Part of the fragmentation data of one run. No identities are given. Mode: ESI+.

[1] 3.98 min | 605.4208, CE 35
|| m/z || intensidade % ||
|| 81.8942 || 3.6 ||
|| 136.0674 || 4.1 ||
|| 153.0057 || 3.4 ||
|| 386.7427 || 4.1 ||
|| 605.4231 || 100.0 ||

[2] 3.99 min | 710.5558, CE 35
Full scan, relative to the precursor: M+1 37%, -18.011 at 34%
|| m/z || intensidade % ||
|| 87.0444 || 37.6 ||
|| 89.0601 || 100.0 ||
|| 133.0864 || 75.3 ||
|| 134.0147 || 29.1 ||
|| 144.0913 || 29.5 ||
|| 177.1127 || 45.2 ||
|| 239.7706 || 32.0 ||
|| 260.7054 || 36.1 ||
|| 493.3906 || 33.3 ||
|| 710.5614 || 51.0 ||

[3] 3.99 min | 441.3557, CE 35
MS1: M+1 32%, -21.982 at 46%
|| m/z || intensidade % ||
|| 89.0593 || 7.4 ||
|| 98.0761 || 2.0 ||
|| 133.0854 || 2.1 ||
|| 155.1510 || 1.9 ||
|| 252.8806 || 2.2 ||
|| 300.8220 || 2.4 ||
|| 360.0875 || 2.3 ||
|| 441.3551 || 100.0 ||

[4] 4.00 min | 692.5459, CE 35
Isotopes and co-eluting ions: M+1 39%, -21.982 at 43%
|| m/z || intensidade % ||
|| 149.8363 || 75.0 ||
|| 184.0733 || 98.9 ||
|| 234.7350 || 71.7 ||
|| 235.0728 || 88.7 ||
|| 239.8784 || 85.5 ||
|| 288.1404 || 72.9 ||
|| 402.0006 || 79.8 ||
|| 489.3617 || 100.0 ||
|| 529.3875 || 83.8 ||
|| 639.2785 || 72.3 ||

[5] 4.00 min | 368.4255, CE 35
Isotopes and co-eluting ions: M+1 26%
|| m/z || intensidade % ||
|| 71.0853 || 0.7 ||
|| 173.4591 || 1.8 ||
|| 368.4254 || 100.0 ||

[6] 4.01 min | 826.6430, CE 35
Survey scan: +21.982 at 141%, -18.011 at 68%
|| m/z || intensidade % ||
|| 146.0961 || 44.6 ||
|| 184.0731 || 100.0 ||
|| 218.7899 || 41.8 ||
|| 221.1401 || 53.6 ||
|| 234.0530 || 49.0 ||
|| 236.0335 || 53.2 ||
|| 247.1159 || 45.1 ||
|| 278.2209 || 54.4 ||
|| 629.5545 || 56.6 ||
|| 633.9833 || 61.1 ||

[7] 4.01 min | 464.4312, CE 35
|| m/z || intensidade % ||
|| 71.0853 || 60.4 ||
|| 89.0594 || 64.7 ||
|| 101.9049 || 25.7 ||
|| 133.0857 || 68.0 ||
|| 149.0229 || 100.0 ||
|| 156.0626 || 28.0 ||
|| 196.1902 || 28.9 ||
|| 223.1640 || 35.4 ||
|| 363.9202 || 28.3 ||
|| 419.3522 || 32.4 ||

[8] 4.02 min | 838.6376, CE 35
|| m/z || intensidade % ||
|| 109.1011 || 31.3 ||
|| 145.0943 || 30.0 ||
|| 187.1830 || 33.7 ||
|| 253.0122 || 37.5 ||
|| 270.1195 || 31.3 ||
|| 274.9204 || 33.8 ||
|| 293.2099 || 37.6 ||
|| 355.7700 || 39.4 ||
|| 493.3898 || 100.0 ||
|| 590.7874 || 40.8 ||

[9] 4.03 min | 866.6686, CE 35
|| m/z || intensidade % ||
|| 109.1009 || 98.0 ||
|| 131.8459 || 50.3 ||
|| 133.0856 || 100.0 ||
|| 182.8348 || 55.7 ||
|| 202.0203 || 57.2 ||
|| 328.7177 || 77.6 ||
|| 480.3703 || 65.1 ||
|| 493.3882 || 72.9 ||
|| 568.8716 || 59.5 ||
|| 569.8644 || 61.8 ||

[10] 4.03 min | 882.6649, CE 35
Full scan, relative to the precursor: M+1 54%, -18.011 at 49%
|| m/z || intensidade % ||
|| 95.1057 || 42.7 ||
|| 102.1025 || 47.9 ||
|| 103.0840 || 47.6 ||
|| 107.8634 || 51.2 ||
|| 108.0570 || 39.1 ||
|| 113.8491 || 44.4 ||
|| 243.7947 || 69.5 ||
|| 387.8704 || 94.6 ||
|| 602.5085 || 81.3 ||
|| 864.9602 || 100.0 ||

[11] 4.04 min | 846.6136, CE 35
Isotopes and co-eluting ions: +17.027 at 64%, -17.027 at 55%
|| m/z || intensidade % ||
|| 110.9507 || 9.0 ||
|| 170.9030 || 12.2 ||
|| 179.1893 || 12.5 ||
|| 180.8432 || 11.9 ||
|| 184.0733 || 15.1 ||
|| 201.8507 || 13.7 ||
|| 210.7542 || 13.4 ||
|| 367.9917 || 13.6 ||
|| 719.7065 || 15.3 ||
|| 846.6108 || 100.0 ||

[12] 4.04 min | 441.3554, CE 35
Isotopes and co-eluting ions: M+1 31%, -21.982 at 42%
|| m/z || intensidade % ||
|| 89.0594 || 5.2 ||
|| 101.9420 || 2.8 ||
|| 133.0859 || 3.5 ||
|| 184.2247 || 2.5 ||
|| 206.2194 || 2.4 ||
|| 296.0638 || 2.3 ||
|| 380.6505 || 2.9 ||
|| 418.0558 || 2.5 ||
|| 437.4259 || 2.3 ||
|| 441.3546 || 100.0 ||

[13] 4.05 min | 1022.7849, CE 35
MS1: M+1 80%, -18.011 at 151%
|| m/z || intensidade % ||
|| 122.9875 || 65.0 ||
|| 148.1301 || 68.3 ||
|| 183.7970 || 80.0 ||
|| 283.0997 || 79.0 ||
|| 365.6756 || 86.2 ||
|| 544.9667 || 78.3 ||
|| 627.6486 || 100.0 ||
|| 668.6456 || 95.1 ||

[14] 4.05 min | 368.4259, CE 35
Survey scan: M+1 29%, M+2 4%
|| m/z || intensidade % ||
|| 71.0853 || 0.6 ||
|| 173.4552 || 1.2 ||
|| 173.4647 || 2.1 ||
|| 368.4253 || 100.0 ||

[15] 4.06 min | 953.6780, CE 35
|| m/z || intensidade % ||
|| 108.9280 || 10.4 ||
|| 113.0470 || 12.7 ||
|| 284.2104 || 16.0 ||
|| 347.8299 || 16.5 ||
|| 357.3759 || 19.7 ||
|| 586.4442 || 18.4 ||
|| 591.5515 || 17.5 ||
|| 737.6690 || 17.5 ||
|| 953.6733 || 100.0 ||

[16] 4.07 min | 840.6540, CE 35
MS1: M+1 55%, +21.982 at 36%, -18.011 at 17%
|| m/z || intensidade % ||
|| 109.1009 || 33.5 ||
|| 227.1991 || 29.8 ||
|| 383.2443 || 63.4 ||
|| 423.2733 || 39.4 ||
|| 493.3887 || 100.0 ||
|| 505.3529 || 35.2 ||
|| 577.7943 || 30.0 ||
|| 663.4816 || 30.3 ||
|| 746.5037 || 29.3 ||
|| 827.9561 || 29.8 ||

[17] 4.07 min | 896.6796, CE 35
|| m/z || intensidade % ||
|| 150.0166 || 71.3 ||
|| 171.9933 || 69.9 ||
|| 196.8953 || 71.1 ||
|| 356.8618 || 79.3 ||
|| 395.3866 || 83.3 ||
|| 452.6650 || 79.6 ||
|| 516.7706 || 96.6 ||
|| 716.9918 || 91.1 ||
|| 744.1627 || 100.0 ||
|| 781.9037 || 84.0 ||

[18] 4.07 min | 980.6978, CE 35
|| m/z || intensidade % ||
|| 106.0899 || 28.5 ||
|| 126.0178 || 26.6 ||
|| 195.1365 || 32.8 ||
|| 254.2764 || 39.0 ||
|| 368.0900 || 36.8 ||
|| 491.4777 || 42.4 ||
|| 507.9277 || 45.1 ||
|| 527.4149 || 38.5 ||
|| 980.6851 || 100.0 ||

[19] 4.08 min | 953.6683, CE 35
|| m/z || intensidade % ||
|| 120.0602 || 9.6 ||
|| 133.0858 || 22.9 ||
|| 241.7270 || 12.4 ||
|| 367.1363 || 13.4 ||
|| 454.9047 || 14.1 ||
|| 563.6469 || 14.2 ||
|| 565.0903 || 17.7 ||
|| 577.2157 || 14.7 ||
|| 627.1365 || 18.5 ||
|| 953.6722 || 100.0 ||

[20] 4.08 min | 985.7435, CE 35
|| m/z || intensidade % ||
|| 102.8788 || 50.5 ||
|| 113.8786 || 59.4 ||
|| 136.1005 || 61.8 ||
|| 137.0006 || 68.8 ||
|| 336.2159 || 95.3 ||
|| 480.9252 || 91.4 ||
|| 591.3632 || 97.3 ||
|| 617.7059 || 93.2 ||
|| 783.1270 || 100.0 ||

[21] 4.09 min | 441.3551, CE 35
|| m/z || intensidade % ||
|| 89.0595 || 12.6 ||
|| 107.1277 || 9.7 ||
|| 133.0856 || 20.5 ||
|| 152.8922 || 9.9 ||
|| 177.1117 || 12.5 ||
|| 321.2308 || 10.0 ||
|| 336.0418 || 10.0 ||
|| 376.1206 || 9.9 ||
|| 388.1775 || 10.2 ||
|| 441.3550 || 100.0 ||

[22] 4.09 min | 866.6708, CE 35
|| m/z || intensidade % ||
|| 108.9516 || 53.1 ||
|| 133.0857 || 100.0 ||
|| 215.0680 || 70.6 ||
|| 233.2014 || 60.8 ||
|| 293.2114 || 98.6 ||
|| 305.8275 || 81.7 ||
|| 493.3878 || 78.7 ||
|| 613.9058 || 85.4 ||
|| 661.2741 || 76.2 ||
|| 695.1615 || 92.9 ||

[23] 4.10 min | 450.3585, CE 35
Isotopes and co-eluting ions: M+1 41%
|| m/z || intensidade % ||
|| 71.0852 || 100.0 ||
|| 74.0962 || 37.2 ||
|| 85.1010 || 47.8 ||
|| 106.0620 || 33.9 ||
|| 149.0231 || 79.3 ||
|| 156.1172 || 32.1 ||
|| 293.9937 || 34.7 ||
|| 393.3885 || 35.8 ||
|| 394.7197 || 35.5 ||

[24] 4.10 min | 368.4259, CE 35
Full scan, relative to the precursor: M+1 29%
|| m/z || intensidade % ||
|| 77.9130 || 0.8 ||
|| 90.9762 || 1.3 ||
|| 147.1375 || 0.8 ||
|| 164.9205 || 1.0 ||
|| 368.4253 || 100.0 ||

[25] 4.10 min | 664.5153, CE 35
|| m/z || intensidade % ||
|| 81.0698 || 71.1 ||
|| 89.0595 || 81.2 ||
|| 133.0855 || 86.1 ||
|| 227.2007 || 64.5 ||
|| 277.2165 || 69.1 ||
|| 327.0792 || 43.5 ||
|| 337.2733 || 93.2 ||
|| 496.2695 || 100.0 ||
|| 608.3948 || 47.6 ||
|| 647.4377 || 80.0 ||

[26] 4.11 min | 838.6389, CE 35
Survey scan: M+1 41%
|| m/z || intensidade % ||
|| 109.1010 || 57.2 ||
|| 142.8230 || 38.2 ||
|| 193.0163 || 49.2 ||
|| 272.7007 || 48.8 ||
|| 366.8260 || 46.2 ||
|| 411.2830 || 50.4 ||
|| 493.3865 || 100.0 ||
|| 509.3857 || 51.4 ||
|| 510.8196 || 47.0 ||
|| 521.3518 || 55.0 ||

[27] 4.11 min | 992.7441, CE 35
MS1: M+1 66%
|| m/z || intensidade % ||
|| 221.8802 || 70.9 ||
|| 243.2277 || 75.3 ||
|| 310.9462 || 78.8 ||
|| 352.2851 || 87.3 ||
|| 379.4160 || 100.0 ||
|| 412.2710 || 78.2 ||
|| 482.0263 || 83.6 ||
|| 517.5957 || 92.3 ||
|| 666.7192 || 94.7 ||
|| 804.8491 || 91.2 ||

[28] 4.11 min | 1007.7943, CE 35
|| m/z || intensidade % ||
|| 118.9391 || 62.8 ||
|| 118.9441 || 56.9 ||
|| 124.9096 || 53.8 ||
|| 230.9445 || 76.5 ||
|| 493.6979 || 74.6 ||
|| 497.1686 || 87.2 ||
|| 718.3132 || 100.0 ||
|| 773.9981 || 93.1 ||
|| 968.4734 || 73.4 ||

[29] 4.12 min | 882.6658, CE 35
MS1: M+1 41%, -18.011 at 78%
|| m/z || intensidade % ||
|| 106.0069 || 49.4 ||
|| 107.9003 || 52.4 ||
|| 115.1415 || 49.8 ||
|| 554.0743 || 79.8 ||
|| 611.4975 || 91.6 ||
|| 622.7157 || 85.0 ||
|| 665.1394 || 100.0 ||

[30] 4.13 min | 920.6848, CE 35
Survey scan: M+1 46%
|| m/z || intensidade % ||
|| 94.0438 || 47.9 ||
|| 208.2114 || 76.1 ||
|| 218.2054 || 81.6 ||
|| 282.8307 || 100.0 ||
|| 305.0872 || 82.6 ||
|| 414.7352 || 91.7 ||
|| 453.4467 || 94.7 ||
|| 507.9078 || 97.5 ||

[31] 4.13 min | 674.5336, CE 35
|| m/z || intensidade % ||
|| 87.0439 || 37.8 ||
|| 89.0595 || 68.7 ||
|| 108.8647 || 32.7 ||
|| 116.1590 || 36.1 ||
|| 133.0858 || 86.8 ||
|| 439.1281 || 46.7 ||
|| 611.4661 || 100.0 ||
|| 651.3266 || 42.3 ||

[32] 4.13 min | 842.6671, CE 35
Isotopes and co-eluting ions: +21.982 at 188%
|| m/z || intensidade % ||
|| 99.8516 || 37.1 ||
|| 116.9418 || 48.8 ||
|| 149.8749 || 55.4 ||
|| 162.0270 || 64.6 ||
|| 184.0729 || 100.0 ||
|| 307.7884 || 81.4 ||
|| 331.7212 || 68.9 ||
|| 393.2804 || 67.4 ||
|| 440.6666 || 75.7 ||
|| 711.1840 || 95.5 ||

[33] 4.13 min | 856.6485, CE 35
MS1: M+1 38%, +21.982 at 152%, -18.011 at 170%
|| m/z || intensidade % ||
|| 109.1005 || 53.7 ||
|| 116.0777 || 52.2 ||
|| 227.1271 || 87.9 ||
|| 227.8159 || 71.5 ||
|| 246.2344 || 79.3 ||
|| 265.0795 || 95.5 ||
|| 379.9423 || 100.0 ||
|| 467.3712 || 89.7 ||

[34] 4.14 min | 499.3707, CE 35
|| m/z || intensidade % ||
|| 71.0854 || 88.7 ||
|| 89.0596 || 100.0 ||
|| 91.9853 || 61.7 ||
|| 144.8942 || 75.2 ||
|| 165.8503 || 78.0 ||
|| 170.0654 || 64.7 ||
|| 409.2008 || 77.6 ||
|| 429.3460 || 76.6 ||
|| 433.7152 || 69.0 ||

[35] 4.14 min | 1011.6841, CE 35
|| m/z || intensidade % ||
|| 166.0753 || 57.9 ||
|| 227.2003 || 100.0 ||
|| 307.3188 || 69.5 ||
|| 318.8596 || 66.9 ||
|| 382.6683 || 58.8 ||
|| 415.2402 || 60.2 ||
|| 418.4762 || 64.2 ||
|| 556.0556 || 65.1 ||
|| 582.7036 || 65.3 ||
|| 870.0620 || 68.9 ||

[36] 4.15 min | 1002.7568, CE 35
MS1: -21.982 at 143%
|| m/z || intensidade % ||
|| 103.9819 || 50.6 ||
|| 108.0124 || 44.5 ||
|| 113.8858 || 51.7 ||
|| 275.1618 || 75.0 ||
|| 347.3365 || 81.0 ||
|| 478.0831 || 81.2 ||
|| 497.7806 || 79.6 ||
|| 759.6389 || 100.0 ||
|| 981.1139 || 92.4 ||

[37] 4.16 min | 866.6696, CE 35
|| m/z || intensidade % ||
|| 129.9723 || 44.2 ||
|| 133.0858 || 100.0 ||
|| 162.1829 || 49.3 ||
|| 169.1003 || 45.1 ||
|| 206.8510 || 63.3 ||
|| 349.3709 || 60.2 ||
|| 531.3692 || 62.1 ||
|| 682.5790 || 60.9 ||
|| 847.4989 || 68.4 ||
|| 855.3810 || 62.6 ||

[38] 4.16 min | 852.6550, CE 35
|| m/z || intensidade % ||
|| 129.8317 || 57.7 ||
|| 204.9422 || 68.3 ||
|| 237.8287 || 67.8 ||
|| 309.9656 || 71.8 ||
|| 367.3598 || 70.8 ||
|| 509.2119 || 88.0 ||
|| 570.5423 || 73.3 ||
|| 604.1799 || 78.6 ||
|| 749.3501 || 89.8 ||
|| 781.1965 || 100.0 ||

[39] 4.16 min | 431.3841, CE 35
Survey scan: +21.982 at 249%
|| m/z || intensidade % ||
|| 110.9322 || 45.4 ||
|| 131.1704 || 41.7 ||
|| 164.9205 || 100.0 ||
|| 184.0902 || 37.7 ||
|| 232.8313 || 49.1 ||
|| 266.8927 || 61.5 ||
|| 299.9606 || 43.2 ||
|| 316.8704 || 53.3 ||
|| 351.7935 || 53.2 ||
|| 408.8026 || 47.9 ||

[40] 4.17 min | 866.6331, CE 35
|| m/z || intensidade % ||
|| 177.1120 || 64.2 ||
|| 229.7930 || 49.6 ||
|| 275.1999 || 56.8 ||
|| 293.2106 || 51.6 ||
|| 413.7008 || 55.4 ||
|| 493.3921 || 63.0 ||
|| 494.7661 || 49.4 ||
|| 767.5310 || 49.9 ||
|| 831.5741 || 54.0 ||
|| 866.6268 || 100.0 ||

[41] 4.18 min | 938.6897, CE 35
|| m/z || intensidade % ||
|| 121.9066 || 53.5 ||
|| 131.1290 || 65.1 ||
|| 162.1539 || 74.6 ||
|| 226.9210 || 87.0 ||
|| 282.1192 || 85.1 ||
|| 454.7863 || 76.2 ||
|| 536.6982 || 97.1 ||
|| 582.3802 || 89.6 ||
|| 901.0691 || 100.0 ||
|| 938.6805 || 95.6 ||

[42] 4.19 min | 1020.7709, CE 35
|| m/z || intensidade % ||
|| 185.0269 || 57.9 ||
|| 188.8921 || 63.0 ||
|| 313.2556 || 72.9 ||
|| 468.0772 || 70.5 ||
|| 495.9121 || 76.8 ||
|| 553.1653 || 75.0 ||
|| 620.8932 || 83.5 ||
|| 669.3806 || 77.7 ||
|| 916.1967 || 73.4 ||
|| 1020.7697 || 100.0 ||

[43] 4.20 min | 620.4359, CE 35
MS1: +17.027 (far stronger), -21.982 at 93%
|| m/z || intensidade % ||
|| 89.0596 || 35.6 ||
|| 121.0644 || 15.4 ||
|| 133.0858 || 25.6 ||
|| 177.1119 || 14.5 ||
|| 277.2169 || 18.4 ||
|| 429.8475 || 9.7 ||
|| 532.3698 || 12.8 ||
|| 603.4102 || 27.6 ||
|| 607.9340 || 9.9 ||
|| 620.4419 || 100.0 ||

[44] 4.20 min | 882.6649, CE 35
|| m/z || intensidade % ||
|| 151.9636 || 68.9 ||
|| 172.9544 || 61.6 ||
|| 179.8995 || 69.0 ||
|| 195.9631 || 77.4 ||
|| 222.7953 || 80.8 ||
|| 238.2413 || 100.0 ||
|| 259.7377 || 78.5 ||
|| 284.1385 || 77.2 ||
|| 303.1939 || 74.8 ||
|| 329.1410 || 73.0 ||

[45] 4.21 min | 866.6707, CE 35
|| m/z || intensidade % ||
|| 133.0859 || 100.0 ||
|| 169.1118 || 85.3 ||
|| 177.1127 || 97.3 ||
|| 184.2333 || 78.6 ||
|| 195.2374 || 82.1 ||
|| 219.8531 || 80.7 ||
|| 341.6691 || 93.1 ||
|| 656.9023 || 97.0 ||
|| 707.7344 || 99.6 ||
|| 710.6274 || 98.4 ||

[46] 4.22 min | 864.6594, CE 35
|| m/z || intensidade % ||
|| 133.0855 || 100.0 ||
|| 177.1118 || 80.5 ||
|| 221.1375 || 46.3 ||
|| 244.0225 || 40.9 ||
|| 274.7732 || 40.7 ||
|| 300.7908 || 44.4 ||
|| 377.6837 || 40.9 ||
|| 385.8558 || 45.1 ||
|| 673.0760 || 43.9 ||
|| 758.4998 || 47.4 ||

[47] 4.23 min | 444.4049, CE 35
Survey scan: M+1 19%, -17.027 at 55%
|| m/z || intensidade % ||
|| 89.0595 || 33.2 ||
|| 121.0645 || 28.2 ||
|| 133.0855 || 32.7 ||
|| 190.1729 || 25.5 ||
|| 294.9069 || 25.4 ||
|| 315.1801 || 100.0 ||
|| 341.0967 || 25.5 ||

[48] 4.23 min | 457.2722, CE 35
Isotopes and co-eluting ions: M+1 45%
|| m/z || intensidade % ||
|| 152.9478 || 53.6 ||
|| 260.0187 || 47.3 ||
|| 300.6950 || 48.0 ||
|| 322.8224 || 45.0 ||
|| 457.2787 || 100.0 ||

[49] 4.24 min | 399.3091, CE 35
|| m/z || intensidade % ||
|| 66.9332 || 8.5 ||
|| 68.9776 || 10.4 ||
|| 76.9179 || 9.9 ||
|| 103.8667 || 10.3 ||
|| 125.1172 || 8.8 ||
|| 126.8795 || 9.2 ||
|| 242.8675 || 10.8 ||
|| 281.2477 || 38.7 ||
|| 399.3083 || 100.0 ||

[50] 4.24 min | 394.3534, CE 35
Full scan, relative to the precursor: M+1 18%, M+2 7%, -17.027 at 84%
|| m/z || intensidade % ||
|| 70.0650 || 62.7 ||
|| 88.9736 || 30.4 ||
|| 89.0596 || 66.5 ||
|| 130.0861 || 100.0 ||
|| 135.1171 || 31.6 ||
|| 237.7934 || 29.3 ||
|| 265.2740 || 32.0 ||

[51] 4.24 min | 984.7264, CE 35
|| m/z || intensidade % ||
|| 149.0842 || 27.0 ||
|| 171.1215 || 25.7 ||
|| 241.0145 || 27.5 ||
|| 316.8145 || 28.8 ||
|| 356.1871 || 32.5 ||
|| 984.7227 || 100.0 ||

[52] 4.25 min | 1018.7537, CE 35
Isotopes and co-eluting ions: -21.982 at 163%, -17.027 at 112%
|| m/z || intensidade % ||
|| 123.9108 || 63.8 ||
|| 124.9547 || 61.3 ||
|| 170.0309 || 69.0 ||
|| 203.7893 || 72.2 ||
|| 225.0589 || 80.2 ||
|| 249.0535 || 76.9 ||
|| 312.2600 || 71.6 ||
|| 352.1704 || 84.8 ||
|| 675.5800 || 100.0 ||
|| 823.0520 || 82.8 ||

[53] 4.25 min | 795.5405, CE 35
|| m/z || intensidade % ||
|| 97.8918 || 3.9 ||
|| 111.0445 || 4.6 ||
|| 133.9254 || 5.1 ||
|| 170.8368 || 6.0 ||
|| 179.1991 || 6.3 ||
|| 216.0095 || 7.5 ||
|| 289.1985 || 7.3 ||
|| 422.3008 || 7.5 ||
|| 608.7632 || 8.1 ||
|| 795.5428 || 100.0 ||

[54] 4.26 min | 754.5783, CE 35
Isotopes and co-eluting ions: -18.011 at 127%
|| m/z || intensidade % ||
|| 133.0858 || 87.7 ||
|| 154.8487 || 58.7 ||
|| 160.8627 || 76.9 ||
|| 258.2891 || 73.6 ||
|| 268.7991 || 75.2 ||
|| 268.9602 || 74.1 ||
|| 323.7975 || 76.8 ||
|| 526.8799 || 100.0 ||
|| 565.7494 || 82.2 ||
|| 627.1857 || 74.8 ||

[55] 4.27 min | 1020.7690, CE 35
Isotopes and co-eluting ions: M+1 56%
|| m/z || intensidade % ||
|| 138.9665 || 45.8 ||
|| 303.8895 || 48.6 ||
|| 311.2272 || 62.0 ||
|| 312.2210 || 51.6 ||
|| 368.1608 || 64.9 ||
|| 417.7101 || 64.5 ||
|| 468.0224 || 53.1 ||
|| 484.9998 || 55.2 ||
|| 575.5720 || 55.8 ||
|| 1020.7709 || 100.0 ||

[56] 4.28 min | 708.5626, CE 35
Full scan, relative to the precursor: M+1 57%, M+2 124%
|| m/z || intensidade % ||
|| 89.0601 || 2.5 ||
|| 227.2020 || 100.0 ||
|| 439.2064 || 3.3 ||
|| 495.2690 || 4.2 ||
|| 607.3953 || 3.4 ||
|| 663.4589 || 5.4 ||
|| 708.5668 || 11.1 ||

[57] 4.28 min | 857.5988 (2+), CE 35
|| m/z || intensidade % ||
|| 173.4593 || 10.8 ||
|| 441.2974 || 100.0 ||
|| 859.5964 || 2.3 ||
|| 859.6116 || 2.3 ||

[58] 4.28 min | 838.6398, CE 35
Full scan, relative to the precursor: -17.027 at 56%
|| m/z || intensidade % ||
|| 116.0695 || 63.2 ||
|| 130.8605 || 80.9 ||
|| 135.1164 || 71.7 ||
|| 141.1559 || 65.6 ||
|| 151.1114 || 82.3 ||
|| 227.1276 || 97.4 ||
|| 308.7180 || 79.1 ||
|| 328.7120 || 85.7 ||
|| 470.5647 || 86.0 ||
|| 569.1132 || 100.0 ||

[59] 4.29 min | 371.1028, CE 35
|| m/z || intensidade % ||
|| 71.0853 || 70.2 ||
|| 99.1107 || 46.4 ||
|| 101.0594 || 100.0 ||
|| 111.0437 || 88.5 ||
|| 129.0545 || 72.4 ||
|| 206.9591 || 61.6 ||
|| 276.7872 || 46.1 ||
|| 318.7848 || 54.2 ||

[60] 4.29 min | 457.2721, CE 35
|| m/z || intensidade % ||
|| 73.8747 || 65.0 ||
|| 88.8772 || 68.8 ||
|| 157.9140 || 54.4 ||
|| 180.0354 || 46.7 ||
|| 214.1786 || 49.5 ||
|| 257.9935 || 48.2 ||
|| 457.2789 || 100.0 ||

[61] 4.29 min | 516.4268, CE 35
|| m/z || intensidade % ||
|| 89.0596 || 75.0 ||
|| 151.9604 || 75.9 ||
|| 174.9173 || 73.4 ||
|| 305.3372 || 76.6 ||
|| 463.2047 || 100.0 ||

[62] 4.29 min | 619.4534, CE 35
|| m/z || intensidade % ||
|| 89.0596 || 21.9 ||
|| 138.9745 || 23.4 ||
|| 200.2370 || 29.4 ||
|| 250.8804 || 26.6 ||
|| 414.4156 || 29.4 ||
|| 478.1682 || 23.6 ||
|| 526.2508 || 25.4 ||
|| 531.3663 || 100.0 ||
|| 601.4460 || 45.2 ||

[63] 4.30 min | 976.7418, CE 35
|| m/z || intensidade % ||
|| 197.7833 || 57.7 ||
|| 244.8171 || 49.8 ||
|| 293.2108 || 100.0 ||
|| 559.6037 || 56.8 ||
|| 603.6066 || 53.6 ||
|| 701.1996 || 49.7 ||
|| 733.7769 || 54.5 ||
|| 774.4477 || 60.3 ||
|| 843.8484 || 58.5 ||
|| 976.7275 || 74.7 ||

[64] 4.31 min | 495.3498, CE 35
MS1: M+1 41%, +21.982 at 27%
|| m/z || intensidade % ||
|| 133.0857 || 26.4 ||
|| 139.0388 || 39.2 ||
|| 149.0456 || 26.6 ||
|| 181.0491 || 71.4 ||
|| 207.9795 || 23.3 ||
|| 244.0804 || 27.0 ||
|| 429.3347 || 44.1 ||
|| 477.3393 || 72.6 ||
|| 492.4236 || 27.6 ||
|| 495.3507 || 100.0 ||

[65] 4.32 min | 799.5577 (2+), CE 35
|| m/z || intensidade % ||
|| 173.4561 || 8.5 ||
|| 173.4659 || 8.7 ||
|| 184.0731 || 13.6 ||
|| 219.1741 || 100.0 ||
|| 456.8553 || 2.0 ||
|| 801.5797 || 11.5 ||

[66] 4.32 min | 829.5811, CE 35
|| m/z || intensidade % ||
|| 251.1730 || 88.9 ||
|| 484.8209 || 98.9 ||
|| 502.7888 || 100.0 ||
|| 517.3824 || 91.7 ||
|| 518.4973 || 86.9 ||

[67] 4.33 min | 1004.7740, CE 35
|| m/z || intensidade % ||
|| 107.9231 || 39.7 ||
|| 211.1469 || 91.5 ||
|| 526.9395 || 66.3 ||
|| 563.2123 || 73.9 ||
|| 679.0513 || 74.5 ||
|| 955.0441 || 100.0 ||

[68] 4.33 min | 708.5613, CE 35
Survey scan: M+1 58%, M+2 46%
|| m/z || intensidade % ||
|| 133.0863 || 2.2 ||
|| 227.2019 || 100.0 ||
|| 383.1426 || 2.7 ||
|| 439.2064 || 2.9 ||
|| 495.2689 || 5.6 ||
|| 607.3932 || 2.3 ||
|| 663.4601 || 4.2 ||
|| 691.4615 || 2.2 ||
|| 708.5653 || 13.7 ||

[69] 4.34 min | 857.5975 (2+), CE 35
|| m/z || intensidade % ||
|| 173.4561 || 4.0 ||
|| 173.4664 || 2.7 ||
|| 441.2974 || 100.0 ||
|| 859.5927 || 2.3 ||

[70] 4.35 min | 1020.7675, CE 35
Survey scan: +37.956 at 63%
|| m/z || intensidade % ||
|| 109.1006 || 59.3 ||
|| 116.1027 || 54.1 ||
|| 128.8616 || 70.0 ||
|| 133.0857 || 92.1 ||
|| 176.2254 || 77.6 ||
|| 185.2126 || 84.2 ||
|| 236.1193 || 59.2 ||
|| 236.8391 || 78.9 ||
|| 682.5510 || 91.7 ||
|| 979.9867 || 100.0 ||

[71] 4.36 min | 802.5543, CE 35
|| m/z || intensidade % ||
|| 123.1624 || 4.2 ||
|| 130.8710 || 4.3 ||
|| 175.1470 || 5.2 ||
|| 184.0730 || 92.1 ||
|| 219.1740 || 100.0 ||
|| 220.1773 || 45.8 ||
|| 371.8041 || 6.5 ||
|| 490.9949 || 5.6 ||
|| 505.2088 || 6.3 ||
|| 784.5850 || 18.2 ||

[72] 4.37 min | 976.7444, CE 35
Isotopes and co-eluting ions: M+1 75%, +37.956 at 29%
|| m/z || intensidade % ||
|| 121.1009 || 54.7 ||
|| 213.2490 || 58.4 ||
|| 293.1102 || 59.3 ||
|| 293.2116 || 70.8 ||
|| 363.0542 || 65.7 ||
|| 393.1881 || 63.8 ||
|| 398.8068 || 76.0 ||
|| 448.9902 || 59.4 ||
|| 629.4761 || 74.4 ||
|| 856.0388 || 100.0 ||

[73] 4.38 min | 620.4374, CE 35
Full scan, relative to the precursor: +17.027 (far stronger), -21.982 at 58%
|| m/z || intensidade % ||
|| 89.0594 || 33.0 ||
|| 133.0856 || 32.6 ||
|| 177.1115 || 18.4 ||
|| 227.1998 || 11.4 ||
|| 233.1898 || 18.0 ||
|| 236.0273 || 10.8 ||
|| 277.2162 || 22.1 ||
|| 509.1197 || 10.5 ||
|| 603.4104 || 25.6 ||
|| 620.4421 || 100.0 ||

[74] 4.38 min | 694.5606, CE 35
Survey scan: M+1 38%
|| m/z || intensidade % ||
|| 80.0304 || 75.3 ||
|| 100.0373 || 73.8 ||
|| 116.9459 || 72.6 ||
|| 201.0716 || 80.0 ||
|| 205.0512 || 72.2 ||
|| 293.2112 || 100.0 ||
|| 409.3830 || 83.7 ||
|| 542.1880 || 92.1 ||
|| 630.9386 || 76.8 ||

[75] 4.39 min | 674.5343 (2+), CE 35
|| m/z || intensidade % ||
|| 133.0858 || 17.6 ||
|| 173.4547 || 20.3 ||
|| 173.4638 || 89.6 ||
|| 184.0730 || 100.0 ||
|| 185.0758 || 15.7 ||
|| 277.2164 || 13.8 ||
|| 336.2223 || 11.3 ||
|| 337.2734 || 12.3 ||
|| 563.2256 || 11.9 ||
|| 611.4659 || 36.4 ||

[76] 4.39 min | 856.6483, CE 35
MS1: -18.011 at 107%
|| m/z || intensidade % ||
|| 110.8595 || 51.9 ||
|| 151.0027 || 65.2 ||
|| 167.1811 || 75.0 ||
|| 173.0435 || 65.3 ||
|| 182.0529 || 65.3 ||
|| 207.0936 || 72.0 ||
|| 382.7901 || 92.2 ||
|| 391.3191 || 88.6 ||
|| 691.9656 || 100.0 ||
|| 701.2588 || 94.5 ||

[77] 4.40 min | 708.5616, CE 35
|| m/z || intensidade % ||
|| 89.0600 || 11.7 ||
|| 133.0864 || 12.9 ||
|| 177.1126 || 8.2 ||
|| 227.2020 || 100.0 ||
|| 439.2058 || 12.4 ||
|| 495.2704 || 27.4 ||
|| 551.3309 || 10.9 ||
|| 607.3962 || 16.6 ||
|| 663.4587 || 23.0 ||
|| 708.5595 || 18.8 ||

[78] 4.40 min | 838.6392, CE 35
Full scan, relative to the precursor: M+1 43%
|| m/z || intensidade % ||
|| 112.9495 || 57.6 ||
|| 122.0770 || 63.2 ||
|| 133.0861 || 77.7 ||
|| 133.1384 || 60.5 ||
|| 144.9559 || 67.0 ||
|| 146.8278 || 69.2 ||
|| 325.7347 || 97.0 ||
|| 346.0236 || 89.1 ||
|| 367.8048 || 94.7 ||
|| 712.0349 || 100.0 ||

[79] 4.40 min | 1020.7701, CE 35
|| m/z || intensidade % ||
|| 177.1832 || 76.4 ||
|| 307.3680 || 81.4 ||
|| 308.8471 || 80.2 ||
|| 358.1679 || 85.3 ||
|| 392.9210 || 90.7 ||
|| 448.1847 || 77.2 ||
|| 565.6420 || 95.0 ||
|| 567.9799 || 84.7 ||
|| 770.5070 || 95.6 ||
|| 1014.4778 || 100.0 ||

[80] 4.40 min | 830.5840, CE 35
|| m/z || intensidade % ||
|| 94.1056 || 26.3 ||
|| 132.9335 || 41.7 ||
|| 195.1798 || 46.9 ||
|| 308.0633 || 55.6 ||
|| 359.1727 || 54.5 ||
|| 830.5884 || 100.0 ||

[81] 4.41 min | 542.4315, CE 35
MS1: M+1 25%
|| m/z || intensidade % ||
|| 114.0659 || 100.0 ||
|| 165.0907 || 4.2 ||
|| 429.3695 || 2.1 ||

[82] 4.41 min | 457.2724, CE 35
|| m/z || intensidade % ||
|| 130.8504 || 54.0 ||
|| 204.9028 || 50.7 ||
|| 288.1899 || 54.4 ||
|| 314.9233 || 65.0 ||
|| 342.8012 || 50.0 ||
|| 389.3982 || 56.9 ||
|| 421.4717 || 54.4 ||
|| 457.2772 || 100.0 ||

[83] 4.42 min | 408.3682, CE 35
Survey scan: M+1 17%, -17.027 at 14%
|| m/z || intensidade % ||
|| 80.9477 || 100.0 ||
|| 89.0594 || 70.7 ||
|| 195.1227 || 59.5 ||
|| 280.2285 || 68.3 ||

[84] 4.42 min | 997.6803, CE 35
|| m/z || intensidade % ||
|| 103.9030 || 48.7 ||
|| 121.8345 || 56.3 ||
|| 143.9851 || 62.9 ||
|| 164.1600 || 71.6 ||
|| 174.9434 || 72.6 ||
|| 232.7469 || 74.6 ||
|| 270.8383 || 70.3 ||
|| 286.8125 || 91.8 ||
|| 415.4363 || 87.6 ||
|| 455.3880 || 100.0 ||

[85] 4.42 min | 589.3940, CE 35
|| m/z || intensidade % ||
|| 92.9082 || 23.6 ||
|| 194.7783 || 24.9 ||
|| 209.7979 || 21.1 ||
|| 245.2450 || 24.4 ||
|| 311.2565 || 31.2 ||
|| 450.0118 || 25.6 ||
|| 469.3672 || 24.9 ||
|| 552.9310 || 23.8 ||
|| 572.2956 || 23.6 ||
|| 589.3911 || 100.0 ||

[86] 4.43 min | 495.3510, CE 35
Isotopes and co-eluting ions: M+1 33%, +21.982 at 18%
|| m/z || intensidade % ||
|| 139.0388 || 30.4 ||
|| 181.0493 || 36.0 ||
|| 203.9934 || 28.1 ||
|| 388.3958 || 33.5 ||
|| 401.3399 || 35.9 ||
|| 411.3260 || 51.4 ||
|| 417.3204 || 29.9 ||
|| 429.3367 || 70.6 ||
|| 477.3397 || 66.5 ||
|| 495.3499 || 100.0 ||

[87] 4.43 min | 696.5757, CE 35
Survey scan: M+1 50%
|| m/z || intensidade % ||
|| 89.0596 || 81.1 ||
|| 94.0034 || 71.6 ||
|| 95.9016 || 58.0 ||
|| 183.7876 || 60.6 ||
|| 319.3328 || 60.8 ||
|| 339.2893 || 100.0 ||
|| 493.3899 || 76.2 ||
|| 533.4198 || 87.8 ||
|| 615.5002 || 72.5 ||
|| 683.5685 || 57.7 ||

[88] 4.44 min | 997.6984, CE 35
|| m/z || intensidade % ||
|| 109.0601 || 11.2 ||
|| 159.0041 || 17.5 ||
|| 177.1119 || 14.4 ||
|| 178.8660 || 15.6 ||
|| 799.6559 || 18.8 ||
|| 997.6954 || 100.0 ||

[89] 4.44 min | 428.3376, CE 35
|| m/z || intensidade % ||
|| 89.0596 || 100.0 ||
|| 186.9963 || 81.9 ||
|| 190.8701 || 89.5 ||
|| 298.9062 || 96.2 ||

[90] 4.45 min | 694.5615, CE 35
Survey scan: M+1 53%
|| m/z || intensidade % ||
|| 81.0692 || 29.9 ||
|| 82.8897 || 28.0 ||
|| 89.0597 || 39.8 ||
|| 144.8807 || 29.6 ||
|| 171.8024 || 30.9 ||
|| 177.1460 || 37.0 ||
|| 223.1179 || 31.8 ||
|| 531.4034 || 100.0 ||
|| 601.1229 || 32.2 ||
|| 631.4906 || 74.2 ||

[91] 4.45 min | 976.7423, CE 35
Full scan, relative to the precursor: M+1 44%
|| m/z || intensidade % ||
|| 121.1009 || 54.3 ||
|| 135.1170 || 63.8 ||
|| 158.8836 || 58.0 ||
|| 203.9963 || 63.8 ||
|| 277.2139 || 100.0 ||
|| 361.7214 || 70.1 ||
|| 363.8765 || 73.0 ||
|| 601.6177 || 68.6 ||
|| 674.2582 || 72.9 ||
|| 754.1963 || 96.1 ||

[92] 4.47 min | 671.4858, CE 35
|| m/z || intensidade % ||
|| 89.0594 || 9.4 ||
|| 177.1120 || 5.3 ||
|| 247.1299 || 3.7 ||
|| 333.2040 || 9.0 ||
|| 551.8051 || 3.7 ||
|| 583.3961 || 56.5 ||
|| 597.4141 || 3.7 ||
|| 653.4764 || 9.4 ||
|| 657.2928 || 4.2 ||
|| 671.4850 || 100.0 ||

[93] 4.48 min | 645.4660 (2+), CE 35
|| m/z || intensidade % ||
|| 133.0855 || 2.3 ||
|| 173.4611 || 18.4 ||
|| 335.2196 || 3.1 ||
|| 391.2466 || 3.0 ||
|| 647.4858 || 100.0 ||

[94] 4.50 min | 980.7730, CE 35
|| m/z || intensidade % ||
|| 101.9602 || 43.7 ||
|| 122.8454 || 55.5 ||
|| 158.0364 || 80.5 ||
|| 192.8359 || 71.7 ||
|| 241.1945 || 76.3 ||
|| 568.5044 || 91.7 ||
|| 694.6423 || 100.0 ||
|| 745.6555 || 89.4 ||
|| 924.7711 || 81.3 ||

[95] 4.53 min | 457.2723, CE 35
|| m/z || intensidade % ||
|| 93.0168 || 40.6 ||
|| 208.0937 || 45.6 ||
|| 220.8346 || 46.0 ||
|| 357.7477 || 57.5 ||
|| 370.0544 || 44.9 ||
|| 457.2754 || 100.0 ||

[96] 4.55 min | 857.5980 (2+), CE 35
|| m/z || intensidade % ||
|| 173.4594 || 16.8 ||
|| 315.1557 || 2.6 ||
|| 441.2974 || 100.0 ||
|| 859.5953 || 2.0 ||

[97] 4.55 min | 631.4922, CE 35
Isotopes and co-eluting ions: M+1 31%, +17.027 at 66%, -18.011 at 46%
|| m/z || intensidade % ||
|| 133.0858 || 38.0 ||
|| 185.8815 || 21.7 ||
|| 271.3321 || 23.4 ||
|| 293.2115 || 41.0 ||
|| 379.0851 || 23.0 ||
|| 440.8528 || 24.0 ||
|| 495.6533 || 25.3 ||
|| 551.7084 || 25.0 ||
|| 613.4796 || 39.0 ||
|| 631.4882 || 100.0 ||

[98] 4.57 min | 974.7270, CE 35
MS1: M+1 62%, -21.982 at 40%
|| m/z || intensidade % ||
|| 107.8470 || 54.4 ||
|| 162.0435 || 64.5 ||
|| 196.2001 || 69.7 ||
|| 314.7474 || 94.4 ||
|| 318.3430 || 75.1 ||
|| 377.3239 || 74.6 ||
|| 400.0488 || 91.5 ||
|| 442.4800 || 100.0 ||

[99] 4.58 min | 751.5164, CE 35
|| m/z || intensidade % ||
|| 85.9859 || 5.2 ||
|| 102.0402 || 5.5 ||
|| 102.1423 || 6.1 ||
|| 112.0314 || 7.9 ||
|| 120.9622 || 6.8 ||
|| 147.1350 || 8.1 ||
|| 192.9255 || 9.2 ||
|| 315.8781 || 9.7 ||
|| 751.5178 || 100.0 ||

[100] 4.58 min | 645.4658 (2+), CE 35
|| m/z || intensidade % ||
|| 147.3475 || 5.7 ||
|| 147.3578 || 14.0 ||
|| 147.3677 || 5.0 ||
|| 173.4610 || 29.9 ||
|| 177.1121 || 4.9 ||
|| 255.5418 || 4.7 ||
|| 647.4841 || 100.0 ||
|| 841.3362 || 4.6 ||
|| 848.9243 || 4.7 ||
|| 1240.9336 || 4.5 ||

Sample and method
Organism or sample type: Homo sapiens
Acquired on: Obitrap ID-X Tribrid
Clinical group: deceased body donor
Method: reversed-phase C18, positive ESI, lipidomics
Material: tibial bone
Time: 2-10 days (fresh, pre-placement)
Decomposition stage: Fresh
Study: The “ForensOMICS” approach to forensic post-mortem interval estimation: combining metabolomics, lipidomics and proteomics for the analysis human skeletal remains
